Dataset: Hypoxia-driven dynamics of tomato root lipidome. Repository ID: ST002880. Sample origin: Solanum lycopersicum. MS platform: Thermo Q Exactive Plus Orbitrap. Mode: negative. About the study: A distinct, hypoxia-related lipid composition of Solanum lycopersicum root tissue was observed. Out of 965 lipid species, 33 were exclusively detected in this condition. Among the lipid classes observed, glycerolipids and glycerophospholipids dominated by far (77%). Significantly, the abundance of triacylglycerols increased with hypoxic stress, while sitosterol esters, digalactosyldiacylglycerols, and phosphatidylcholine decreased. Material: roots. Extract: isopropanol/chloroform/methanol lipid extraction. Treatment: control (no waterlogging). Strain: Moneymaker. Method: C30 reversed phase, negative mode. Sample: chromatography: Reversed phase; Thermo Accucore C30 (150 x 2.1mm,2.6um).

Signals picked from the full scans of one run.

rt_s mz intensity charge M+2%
379 471.3328 5.7e4 - -
379 125.0231 5.2e4 - -
380 132.9273 4.9e4 - -
382 432.3332 9.0e4 - -
383 257.9086 3.1e5 - -
383 213.9181 1.9e5 - -
383 299.7764 1.8e5 - -
383 415.8815 1.5e5 1 -
383 112.9803 8.4e4 - -
383 287.9037 7.7e4 - -
383 162.9302 5.6e4 - -
383 112.9976 5.0e4 - -
383 115.9071 4.9e4 - -
385 115.9149 2.0e5 - -
385 115.8778 1.5e5 - -
385 144.9165 1.3e5 - -
385 229.8537 5.2e4 - -
386 371.8860 1.5e5 1 -
388 117.9238 2.4e5 - -
390 486.3519 5.0e4 - -
391 101.9400 2.4e5 - -
391 299.2594 5.4e4 - -
392 211.0793 2.3e5 - -
392 116.9237 1.2e5 - -
394 127.0388 6.0e4 - -
396 176.9124 1.6e5 - -
396 112.9803 1.2e5 - -
396 158.9673 1.1e5 - -
399 468.1433 6.8e4 - -
399 198.9411 5.8e4 - -
400 115.9152 1.9e5 - -
402 501.3140 1.0e5 1 -
404 116.9693 6.3e4 - -
404 489.7883 4.9e4 - -
405 130.9277 3.8e5 - -
405 485.3486 1.1e5 - -
405 204.9398 7.9e4 - -
405 112.9977 5.1e4 - -
407 158.9799 1.0e5 - -
408 514.1331 3.0e5 1 -
408 255.2330 1.5e5 1 -
408 112.9802 1.4e5 - -
408 158.9813 1.4e5 - -
408 159.0395 1.2e5 - -
408 112.9445 1.1e5 - -
408 158.9081 1.0e5 - -
408 301.2386 1.0e5 - -
408 248.9603 1.0e5 - -
408 383.2593 8.7e4 - -
408 398.1616 8.1e4 - -
408 340.2365 7.9e4 - -
408 243.0518 7.6e4 - -
408 280.8984 7.4e4 - -
408 597.1889 6.5e4 - -
408 371.1535 5.9e4 - -
408 294.9506 5.3e4 - -
408 655.1598 5.0e4 - -
410 158.9690 1.2e5 - -
410 158.9835 7.7e4 - -
410 353.1638 7.5e4 - -
410 643.1788 7.0e4 - -
410 384.1613 5.6e4 - -
412 158.9675 1.5e5 - -
413 115.9154 1.8e5 - -
416 193.9309 6.6e4 - -
418 144.9791 8.0e4 - -
418 127.0388 7.0e4 - -
425 112.9809 8.6e4 - -
425 596.3939 7.4e4 1 -
427 426.1718 3.9e5 1 -
427 381.1740 3.6e5 1 -
427 540.1490 1.0e5 - -
427 116.8853 7.1e4 - -
428 130.9277 4.1e5 - -
428 281.2487 7.6e4 - -
428 327.2543 5.4e4 - -
430 573.3798 5.4e4 - -
433 144.9795 6.7e4 - -
434 112.9976 4.9e4 - -
436 499.3643 3.5e5 1 -
436 335.9123 1.2e5 1 -
436 213.9181 1.2e5 - -
436 100.9286 4.9e4 - -
438 566.3465 9.8e4 1 -
438 144.8663 7.0e4 - -
439 202.8568 1.2e5 - -
439 358.8263 8.0e4 - -
441 118.9314 1.3e5 - -
442 508.3410 2.5e5 1 -
444 112.9977 5.0e4 - -
445 112.9801 1.2e5 - -
447 100.9245 5.3e5 - -
447 414.1719 8.5e4 - -
448 144.9165 1.2e5 - -
448 627.4119 5.8e4 1 -
448 132.9151 5.3e4 - -
450 256.9064 4.1e5 - -
450 147.9201 2.9e5 - -
450 115.9151 2.0e5 - -
450 112.9804 1.5e5 - -
